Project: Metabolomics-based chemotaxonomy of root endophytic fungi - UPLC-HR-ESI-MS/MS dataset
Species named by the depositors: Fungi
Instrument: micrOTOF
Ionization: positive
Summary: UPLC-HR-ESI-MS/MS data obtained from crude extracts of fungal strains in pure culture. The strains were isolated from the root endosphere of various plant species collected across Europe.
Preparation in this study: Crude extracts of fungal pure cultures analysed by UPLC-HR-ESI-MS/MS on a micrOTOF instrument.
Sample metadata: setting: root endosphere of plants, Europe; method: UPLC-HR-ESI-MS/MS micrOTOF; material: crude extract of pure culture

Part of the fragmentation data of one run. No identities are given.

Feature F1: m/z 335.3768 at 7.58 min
95.0419,48%
95.0481,58%
95.0543,36%
95.0729,34%
95.0791,79%
95.0853,100%
95.0915,64%
102.1284,38%
105.0826,47%
105.0891,47%
106.0679,34%
106.0744,52%
106.0810,35%
107.0775,35%
107.0841,48%
107.0907,27%
110.0819,27%
110.0886,35%
121.1061,35%
121.1131,34%
132.0864,31%
135.0886,27%
135.0959,62%
135.1033,66%
135.1107,34%
145.0919,34%
145.0995,47%
145.1072,29%
147.1108,38%
158.9797,31%
160.9879,49%
160.9960,43%
166.1210,36%
195.0821,40%
195.0910,35%
237.0605,30%

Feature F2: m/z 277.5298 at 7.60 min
95.0481,28%
95.0605,27%
95.0667,45%
95.0729,35%
95.0976,38%
102.9967,29%
105.0565,27%
105.0630,81%
105.0695,100%
105.0760,60%
106.0744,30%
107.0775,33%
107.0841,69%
107.0907,73%
107.0973,41%
118.0436,33%
121.0642,40%
121.0712,43%
121.0782,44%
121.0852,30%
131.0665,29%
131.0738,56%
131.0811,71%
131.0883,56%
131.0956,33%
132.0353,31%
132.0426,32%
136.9476,33%
159.0998,45%
159.1078,49%
159.1159,34%
189.0357,51%
189.0445,89%
189.0532,94%
189.0619,55%
217.0736,29%

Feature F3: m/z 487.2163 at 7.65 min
95.0791,26%
123.0780,67%
124.1159,29%
137.1261,33%
148.0134,33%
167.0719,62%
168.0666,29%
176.0383,30%
183.0587,39%
214.1268,31%
255.1302,28%
283.1478,56%
288.1712,29%
305.1353,38%
351.1243,27%
373.8538,29%
383.1950,38%
411.6523,53%
411.6780,59%
411.7553,56%
443.2254,100%
444.2287,29%
453.2019,31%

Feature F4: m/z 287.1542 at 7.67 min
95.0419,35%
95.0481,33%
95.0729,34%
95.0791,59%
95.0853,63%
105.0565,32%
105.0630,35%
105.0695,46%
109.0581,46%
109.0648,37%
117.0589,61%
117.0658,100%
117.0727,87%
117.0796,63%
119.0739,32%
119.0809,49%
119.0878,34%
124.0734,46%
124.0805,56%
146.9722,41%
146.9799,35%
147.0723,52%
147.0800,58%
147.0877,32%
149.0816,56%
149.0893,63%
149.0971,33%
156.1104,37%
169.0974,37%
171.1102,35%
215.1410,43%
215.1503,42%
231.1622,48%
231.1719,35%
247.0794,39%
247.0894,35%

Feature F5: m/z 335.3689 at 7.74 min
95.0729,29%
95.0791,78%
95.0853,100%
95.0915,78%
95.0976,42%
96.0787,43%
96.0849,78%
96.0911,73%
96.0974,33%
97.0961,29%
97.1023,46%
97.1086,38%
98.0622,27%
105.0630,48%
105.0695,72%
105.0760,55%
107.0578,29%
107.0644,28%
120.0809,27%
122.1006,35%
123.0921,27%
123.0991,27%
123.1132,29%
124.0734,33%
124.0805,63%
124.0876,56%
124.0947,33%
126.0977,33%
135.1181,33%
141.0809,52%
141.0884,54%
141.0960,29%
147.1031,33%
147.1108,40%
197.0474,29%
256.1050,30%

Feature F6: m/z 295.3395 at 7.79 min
95.0729,34%
95.0791,84%
95.0853,100%
95.0915,69%
95.0976,36%
97.0585,17%
97.0648,18%
97.0898,23%
97.0961,32%
97.1023,25%
97.1086,15%
102.1092,18%
102.1156,42%
102.1220,53%
102.1284,41%
102.1348,19%
105.0630,22%
105.0695,29%
105.0760,20%
107.0710,26%
107.0775,44%
107.0841,44%
107.0907,29%
109.0979,18%
109.1046,21%
121.0852,19%
121.0921,45%
121.0991,47%
121.1061,29%
121.1131,19%
145.0689,17%
145.0919,18%
149.0893,18%
149.0971,18%
171.1102,20%
171.1185,23%

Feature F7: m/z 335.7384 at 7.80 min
97.1023,37%
98.0685,37%
102.1284,47%
105.0695,73%
107.0841,58%
109.0714,42%
129.9058,47%
133.0956,100%
133.1176,44%
135.0738,47%
135.1107,56%
147.1108,81%
149.1281,53%
150.1302,41%
160.0787,36%
168.1407,44%
173.1265,86%
177.1270,44%
211.1264,38%
249.2204,51%
255.0795,37%

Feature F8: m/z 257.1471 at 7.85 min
95.0729,50%
95.0791,100%
95.0853,91%
95.0915,53%
95.0976,33%
95.1038,28%
97.0585,30%
97.0648,56%
97.0710,44%
97.0898,42%
97.0961,52%
97.1023,26%
102.9452,20%
105.0565,34%
105.0630,52%
105.0695,52%
105.0760,38%
107.0841,25%
111.9152,23%
117.9263,22%
117.9332,45%
117.9401,48%
117.9470,29%
123.0709,38%
123.0780,41%
124.0805,26%
133.0956,32%
133.1029,42%
133.1102,26%
143.1249,23%
144.0839,27%
167.0719,25%
167.0801,27%
190.9967,25%
191.0055,25%
194.0988,24%

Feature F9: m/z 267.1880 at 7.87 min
95.0791,32%
95.0853,42%
97.0585,40%
97.0648,44%
97.9679,32%
101.9552,58%
102.1220,42%
107.0775,42%
109.0648,97%
111.0837,52%
114.9794,45%
119.0809,100%
120.0183,53%
137.0889,52%
144.8931,39%
145.0995,29%
216.1016,39%
222.0990,40%

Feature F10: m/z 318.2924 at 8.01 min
95.0729,39%
95.0791,69%
95.0853,69%
95.0915,39%
97.0961,23%
97.1023,45%
97.1086,38%
102.0899,36%
102.1220,100%
106.0744,21%
107.0841,48%
109.0979,31%
110.1019,23%
120.0948,68%
123.1132,28%
190.0587,35%
254.2788,35%
264.2591,32%
270.2705,32%
282.2721,22%
316.2961,32%

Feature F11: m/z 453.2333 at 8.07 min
95.0791,34%
95.0853,40%
95.0915,27%
100.0786,27%
100.0850,28%
119.0809,41%
119.0878,39%
121.0432,25%
121.0502,57%
121.0572,94%
121.0642,100%
121.0712,76%
121.0782,41%
123.0780,29%
123.0850,24%
123.1132,24%
125.0871,26%
125.0942,27%
145.0919,27%
145.0995,31%
161.0605,26%
161.0847,29%
165.0749,29%
165.0830,25%
187.1022,31%
187.1109,36%
188.1461,32%
225.0999,34%
225.1095,40%
259.1529,38%
259.1631,50%
259.1734,36%
411.6522,70%
411.6780,48%
411.7553,50%
453.2289,30%

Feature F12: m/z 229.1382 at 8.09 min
95.0791,45%
97.0961,48%
97.1023,64%
97.1086,57%
98.9572,51%
98.9636,72%
98.9699,61%
99.0394,35%
99.0457,35%
104.9654,36%
105.0630,36%
107.0841,61%
107.0907,64%
107.0973,41%
109.0913,36%
109.0979,45%
111.9690,43%
114.9590,45%
114.9658,45%
117.9608,36%
122.9512,39%
122.9582,54%
126.9693,36%
126.9765,42%
129.0026,42%
130.9866,38%
130.9938,80%
131.0011,100%
131.0084,75%
132.9930,38%
133.0004,43%
138.9766,39%
156.0945,46%
156.1025,39%
163.0088,43%
170.0733,38%

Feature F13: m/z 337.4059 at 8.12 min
95.0791,37%
95.0853,35%
102.1156,26%
102.1220,47%
102.1284,41%
105.0630,25%
105.0695,35%
107.0710,25%
107.0775,78%
107.0841,100%
107.0907,66%
109.0913,26%
109.0979,34%
111.0502,29%
123.1132,36%
123.1203,27%
145.1225,35%
145.1301,35%
160.9638,26%
160.9718,34%
160.9799,29%
172.0919,25%
172.1002,31%
175.1211,29%
182.1833,27%
186.2172,34%
186.2258,25%
189.0881,30%
207.0399,25%
228.0826,27%
228.0922,30%
240.1409,29%
240.1507,31%
261.1709,27%
261.1812,39%
261.1915,26%

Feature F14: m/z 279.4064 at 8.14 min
95.0667,23%
95.0729,41%
95.0791,54%
95.0853,41%
101.0211,23%
107.0841,56%
107.1104,28%
117.0658,59%
123.0780,29%
133.0809,20%
149.0118,20%
171.0354,50%
171.1102,20%
173.0430,27%
174.0721,22%
189.0445,100%
201.0256,22%
232.1288,20%

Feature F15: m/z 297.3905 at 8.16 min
95.0481,56%
95.0543,65%
95.0853,40%
95.0915,67%
95.0976,80%
95.1038,62%
98.0936,44%
105.0695,45%
105.0760,51%
111.0837,42%
121.9463,56%
121.9533,47%
123.0991,47%
123.1062,44%
131.0883,60%
131.0956,51%
135.0738,44%
135.0812,45%
136.1165,53%
137.0666,62%
137.0740,62%
165.0504,47%
181.0450,44%
181.0535,42%
198.9957,49%
199.1301,44%
199.1391,87%
199.1480,76%
221.0969,42%
221.1063,47%
251.0887,45%
251.0988,42%
293.1845,58%
293.1953,100%
293.2062,84%
293.2171,47%

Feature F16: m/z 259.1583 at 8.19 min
95.0295,34%
95.0357,38%
97.0523,47%
97.0585,100%
97.0648,89%
97.0710,41%
102.0835,30%
102.0899,36%
105.0630,29%
105.0695,39%
108.0458,33%
108.0524,34%
114.9794,27%
114.9862,28%
120.0531,29%
120.0600,31%
121.0572,51%
121.0642,56%
121.0712,39%
121.0782,41%
121.0852,32%
123.0709,33%
123.0780,37%
130.9866,28%
135.0738,62%
135.0812,84%
135.0886,60%
144.0762,28%
144.0839,41%
144.9542,36%
145.0919,28%
145.0995,33%
163.0737,36%
189.0707,34%
211.1079,29%
218.1979,28%

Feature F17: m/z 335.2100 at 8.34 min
95.0791,58%
95.0853,100%
95.0915,84%
95.0976,55%
95.1038,28%
97.0335,24%
107.0710,24%
107.0775,67%
107.0841,84%
107.0907,54%
110.0553,23%
110.1086,28%
110.1152,36%
111.0100,28%
121.0991,31%
121.1061,28%
125.0942,28%
125.1013,34%
137.0963,27%
143.0794,24%
143.0870,28%
147.1031,25%
148.1061,35%
148.1139,30%
158.9637,27%
158.9717,40%
158.9797,25%
162.1261,29%
162.1342,31%
163.1142,30%
163.1223,26%
171.0686,27%
171.0936,26%
171.1019,30%
195.0555,29%
205.0980,27%

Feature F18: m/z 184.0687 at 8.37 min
98.9509,21%
98.9572,37%
98.9636,26%
102.1284,54%
110.0553,47%
116.9628,100%
121.0991,46%
155.8962,18%

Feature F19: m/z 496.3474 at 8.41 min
107.0841,38%
109.0979,100%
111.0770,30%
133.0883,33%
135.1107,28%
149.1281,38%
163.1467,30%
165.1238,25%
169.1139,27%
173.1098,27%
195.1087,23%
236.1325,54%
237.0703,19%
241.0373,24%
241.1359,23%
269.1232,22%
307.2133,19%
315.2240,25%
411.6522,62%
411.6780,47%
411.7553,58%

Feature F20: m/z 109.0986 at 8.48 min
94.9862,93%
94.9924,100%

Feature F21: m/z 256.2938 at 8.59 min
97.0585,45%
97.0648,83%
97.0710,55%
110.0619,62%
111.0770,51%
111.0837,68%
115.0339,47%
115.0407,57%
115.9621,51%
119.0739,87%
119.0809,100%
119.0878,62%
121.0572,45%
121.0642,62%
133.0956,47%
142.0632,62%
142.0708,45%
157.9963,62%
158.0043,60%
158.9717,62%
158.9797,53%
159.9662,45%
159.9742,57%
165.0830,45%
173.0764,51%
173.0847,70%

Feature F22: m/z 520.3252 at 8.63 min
104.0953,23%
104.1018,42%
104.1083,48%
104.1148,38%
104.1212,24%
104.1277,17%
109.0979,12%
115.0339,11%
119.0809,12%
119.0878,13%
167.0226,12%
184.0482,17%
184.0568,50%
184.0655,94%
184.0741,100%
184.0827,56%
184.0913,17%
185.0058,19%
185.0145,17%
188.9921,15%
189.0008,17%
189.0095,13%
208.0188,15%
212.0317,11%
212.0409,13%
240.0621,11%
251.1088,11%
299.0641,12%
305.1796,14%
335.1608,12%
335.1957,13%
381.0844,12%
381.0968,15%
411.6522,33%
411.6780,31%
411.7553,22%

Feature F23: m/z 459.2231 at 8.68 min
113.1278,31%
124.1159,45%
124.1230,44%
127.0337,57%
127.0409,74%
127.0480,58%
127.0552,30%
129.0531,32%
133.1029,41%
133.1102,44%
135.0738,28%
147.1031,48%
147.1108,82%
147.1185,63%
149.0893,29%
163.1223,40%
163.1304,32%
165.0422,46%
165.0504,40%
167.0144,45%
167.0226,68%
167.0308,49%
205.2436,39%
206.1544,34%
206.1909,32%
212.0964,31%
215.1410,30%
255.1404,40%
255.1505,46%
305.1130,54%
305.1241,92%
305.1353,82%
305.1463,42%
411.6522,74%
411.6780,100%
411.7553,58%

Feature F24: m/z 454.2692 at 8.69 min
95.0791,54%
95.0853,76%
95.0915,71%
95.0976,48%
99.0331,38%
99.0394,64%
99.0457,49%
107.0841,73%
121.0991,61%
123.1132,47%
127.0337,68%
135.0812,30%
135.1181,62%
137.1261,32%
147.1108,67%
149.1281,33%
177.1608,46%
187.1370,100%
205.1526,63%
229.1870,39%
231.2008,34%
411.6780,34%

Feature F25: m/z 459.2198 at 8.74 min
98.1125,19%
119.0878,28%
123.1062,39%
127.0337,38%
133.1029,22%
135.0812,32%
147.1108,44%
149.1281,45%
149.1824,19%
161.1411,31%
167.0226,100%
174.9950,19%
188.1461,24%
189.1580,24%
229.1870,34%
247.1992,25%
396.2462,28%
411.6522,56%
411.6780,56%
411.7553,46%
459.2248,34%

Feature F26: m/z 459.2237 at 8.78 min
95.0853,29%
97.0961,36%
97.1023,45%
99.0331,45%
99.0394,84%
99.0457,70%
102.1220,41%
102.1284,43%
105.0695,30%
107.0907,32%
109.0581,48%
109.0648,43%
109.0979,34%
109.1046,31%
127.0266,70%
127.0337,100%
127.0409,81%
127.0480,40%
133.0883,38%
133.0956,37%
167.0062,33%
167.0144,45%
167.0226,44%
167.0308,39%
167.0390,42%
178.1597,30%
178.1682,31%
189.1580,38%
189.1667,38%
191.1284,30%
191.1372,36%
248.1988,35%
411.6522,60%
411.6780,50%
411.7553,33%
459.2247,33%

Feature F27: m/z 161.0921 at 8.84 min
104.0500,41%
115.0543,54%
121.0712,100%
145.0613,70%

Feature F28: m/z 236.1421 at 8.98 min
95.0791,28%
95.0853,35%
102.1284,75%
105.0695,30%
109.0581,27%
111.0502,40%
119.0809,53%
131.0447,36%
137.0740,29%
142.0708,100%
151.0655,63%
161.0927,25%
168.0831,31%
175.1042,21%
178.0834,25%

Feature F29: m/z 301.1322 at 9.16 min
95.0791,24%
95.0853,23%
106.0744,21%
107.0775,20%
117.0658,28%
121.0991,24%
133.0956,19%
137.1261,22%
150.0213,47%
153.0232,32%
158.1879,100%
159.9903,26%
193.1002,28%
208.1105,23%
220.1913,23%
223.1414,20%
260.1558,24%
298.3397,72%
299.3387,28%

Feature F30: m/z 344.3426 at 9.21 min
98.0936,32%
102.0899,94%
109.0979,30%
119.0878,37%
120.1018,100%
121.0572,34%
121.9673,30%
123.1132,29%
133.0883,38%
134.0865,33%
137.1335,33%
145.0154,35%
178.9574,36%
221.1252,36%
222.0422,30%
293.2932,36%
340.2962,52%
340.3430,27%

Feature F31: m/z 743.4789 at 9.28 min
109.1046,24%
127.0981,48%
127.1053,100%
127.1125,97%
127.1196,42%
133.0956,26%
133.1029,36%
133.1102,25%
169.1056,22%
169.1139,21%
203.1382,22%
241.1063,25%
267.0643,18%
316.1041,28%
316.1154,33%
316.1267,19%
333.0828,19%
337.1519,23%
337.1636,19%
351.2552,23%
398.3856,18%
411.6522,76%
411.6780,95%
411.7296,24%
411.7553,59%
412.2065,25%
412.2194,18%
416.0580,22%
430.2849,18%
433.1880,19%
468.9798,22%
468.9936,19%
555.4155,23%
649.8368,54%
649.8691,32%
649.9663,35%

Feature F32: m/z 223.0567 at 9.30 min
95.0481,42%
95.0543,33%
96.0476,32%
96.0538,37%
97.0961,32%
97.9616,35%
97.9679,38%
99.9706,32%
103.0547,60%
103.0612,57%
105.0565,35%
123.1132,40%
126.9621,60%
126.9693,57%
129.0603,42%
129.0675,42%
137.0592,35%
137.0666,50%
143.0566,33%
143.0642,35%
152.0115,42%
152.0193,67%
152.0271,47%
167.9843,43%
176.9665,35%
183.0759,38%
190.9792,33%
190.9880,80%
190.9967,100%
191.0055,77%
191.9810,37%
191.9898,42%
207.0216,37%
207.1678,52%
207.1770,35%
210.0113,35%

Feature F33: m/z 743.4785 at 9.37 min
102.1156,33%
109.0780,29%
109.0913,29%
109.0979,63%
109.1046,86%
109.1112,56%
123.1062,36%
123.1132,54%
123.1203,34%
131.0883,38%
131.0956,32%
163.1385,37%
163.1467,32%
169.1056,30%
169.1139,32%
170.0899,30%
193.0737,32%
214.0060,30%
215.9989,32%
216.0082,31%
287.1049,41%
287.1156,55%
287.1264,32%
289.1963,31%
335.0329,30%
377.2260,42%
393.2682,30%
411.6522,100%
411.6780,84%
411.7553,60%
445.3672,30%
483.9792,33%
649.8368,40%
649.8691,60%
649.9339,32%
649.9663,60%

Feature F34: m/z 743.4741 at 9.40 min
100.1167,30%
107.0447,32%
107.0513,31%
109.0913,30%
109.0979,31%
127.1053,29%
129.0531,27%
147.1108,32%
147.1185,27%
167.1047,30%
169.1139,30%
169.1221,77%
169.1304,94%
169.1387,58%
223.1603,27%
243.0430,31%
243.0529,29%
250.1637,27%
252.2171,28%
252.2272,33%
254.0156,29%
287.1802,31%
287.1909,27%
309.1421,30%
335.0097,55%
335.0213,56%
335.0329,33%
411.6522,79%
411.6780,100%
411.7553,63%
465.9726,28%
467.9489,32%
467.9626,55%
467.9763,47%
649.8368,30%
649.8691,59%

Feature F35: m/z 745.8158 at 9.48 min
99.0394,27%
109.0913,48%
109.0979,55%
109.1046,31%
127.0337,27%
127.0409,29%
146.0727,26%
151.1045,54%
151.1123,55%
163.1142,29%
222.0328,33%
222.0422,27%
224.0245,26%
257.0307,29%
303.1306,31%
303.1416,35%
325.3279,31%
326.1876,26%
348.1554,28%
348.1672,36%
363.0773,38%
363.0894,29%
409.2333,28%
411.6522,67%
411.6780,63%
411.7553,100%
447.2859,32%
447.2993,31%
649.8368,78%
649.8691,52%
649.9663,44%
743.3846,31%
743.4366,31%
743.4539,67%
743.4712,72%
743.4885,40%

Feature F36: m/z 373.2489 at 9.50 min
96.0849,64%
96.0911,84%
96.0974,52%
98.0999,42%
102.1220,80%
102.1284,92%
102.1348,50%
109.0913,44%
109.0979,96%
109.1046,76%
119.0809,64%
119.0878,58%
121.0852,42%
121.0921,60%
122.0515,48%
122.0585,54%
123.1062,48%
123.1132,80%
123.1203,60%
133.1029,44%
137.1186,44%
137.1261,94%
137.1335,100%
137.1409,56%
156.9764,48%
156.9843,52%
163.1223,46%
163.1304,58%
183.1017,42%
183.1103,48%
196.1125,50%
209.1195,46%
286.1372,50%
286.1479,48%

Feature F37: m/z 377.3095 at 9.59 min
95.0853,61%
95.0915,54%
96.0413,37%
108.0854,55%
108.0920,79%
108.0986,59%
119.0809,41%
133.0956,65%
133.1029,90%
133.1102,61%
135.1107,37%
136.0721,46%
147.1108,51%
147.1185,39%
149.1126,41%
157.0878,70%
157.0957,100%
157.1037,82%
157.1116,44%
159.1078,51%
159.1159,42%
160.1108,75%
160.1188,83%
160.1269,45%
171.1102,48%
175.1295,44%
175.1379,83%
175.1463,92%
175.1547,72%
175.1631,45%
215.1596,45%
233.1750,38%
255.2215,38%
260.1866,38%
266.9294,46%
266.9398,63%

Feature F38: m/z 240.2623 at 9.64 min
95.0791,37%
95.0853,36%
102.1284,70%
105.0565,56%
107.0775,54%
115.9758,37%
116.9628,40%
127.9731,53%
129.0675,100%
131.0447,36%
131.0883,83%
133.9689,51%
155.0885,44%
158.0761,53%
159.0758,36%
174.0134,47%
185.1354,60%
188.1200,61%
197.1366,56%

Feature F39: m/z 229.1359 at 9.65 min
95.0729,44%
95.0791,58%
99.9643,56%
99.9706,69%
99.9770,36%
102.9452,58%
102.9516,47%
109.0250,49%
109.0316,44%
114.0551,60%
114.0619,100%
114.0687,69%
128.9881,42%
129.0531,47%
129.0603,62%
129.0675,42%
132.9418,60%
132.9491,47%
133.0956,49%
133.1029,44%
141.0582,51%
141.0658,51%
143.0794,47%
143.0869,60%
145.0919,53%
145.0995,69%
145.1072,42%
146.0650,36%
146.0727,36%
152.0193,64%
152.0271,82%
152.0350,47%
156.9764,44%
156.9843,53%
198.1097,38%
198.1187,51%

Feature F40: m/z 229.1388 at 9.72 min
97.0961,52%
97.1023,75%
97.1086,50%
102.1348,61%
102.9516,100%
105.0370,77%
105.0825,59%
117.0452,64%
120.0809,55%
131.0956,41%
133.0004,39%
142.0784,48%
145.0919,93%
147.0800,45%
156.0866,70%
160.9396,66%
